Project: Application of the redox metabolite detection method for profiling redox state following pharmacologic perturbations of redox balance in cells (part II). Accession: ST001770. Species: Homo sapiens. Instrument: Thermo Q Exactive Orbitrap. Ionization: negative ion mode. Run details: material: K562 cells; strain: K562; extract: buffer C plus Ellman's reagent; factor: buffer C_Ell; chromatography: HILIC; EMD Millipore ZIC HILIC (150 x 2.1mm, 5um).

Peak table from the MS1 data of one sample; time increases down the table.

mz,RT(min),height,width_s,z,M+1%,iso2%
241.218,14.15,6.3e4,45,-,-,-
584.325,14.15,5.6e4,16,-,-,-
163.025,14.15,5.5e4,103,-,-,-
169.098,14.18,2.9e5,33,-,-,-
115.004,14.18,1.9e5,68,-,-,-
989.516,14.18,8.7e4,19,-,-,-
531.336,14.18,8.3e4,17,1,18,-
174.017,14.18,6.1e4,65,-,-,-
132.080,14.18,5.9e4,24,-,-,-
251.094,14.20,1.3e5,34,-,-,-
237.125,14.22,4.8e5,92,1,13,-
183.113,14.22,3.1e5,24,-,-,-
173.097,14.22,3.1e5,11,-,-,-
154.062,14.22,2.0e5,43,-,-,-
523.333,14.22,1.6e5,16,-,-,-
188.020,14.22,1.0e5,37,-,-,-
173.117,14.22,1.0e5,17,-,-,-
369.188,14.22,9.8e4,28,-,-,-
294.135,14.22,7.4e4,35,1,19,-
157.081,14.22,6.6e4,22,-,-,-
83.014,14.22,5.5e4,98,-,-,-
385.173,14.22,5.5e4,24,-,-,-
371.205,14.22,5.5e4,18,-,-,-
91.022,14.25,8.7e5,24,-,-,-
293.176,14.25,3.2e5,128,-,-,-
74.991,14.25,8.8e4,352,-,-,-
137.036,14.25,5.5e4,96,-,-,-
178.060,14.29,3.4e5,43,-,-,-
235.122,14.29,2.7e5,188,-,-,-
229.062,14.29,2.3e5,39,-,-,-
112.988,14.29,8.9e4,26,-,-,-
95.980,14.29,7.1e4,258,-,-,-
581.259,14.29,6.0e4,30,-,-,-
587.275,14.29,5.4e4,33,1,28,-
391.181,14.31,2.7e5,37,-,-,-
143.072,14.33,6.2e4,348,-,-,-
199.171,14.36,1.9e5,367,-,-,-
213.085,14.36,8.6e4,46,-,-,-
294.180,14.36,5.9e4,64,-,-,-
94.981,14.40,9.8e5,9,-,-,-
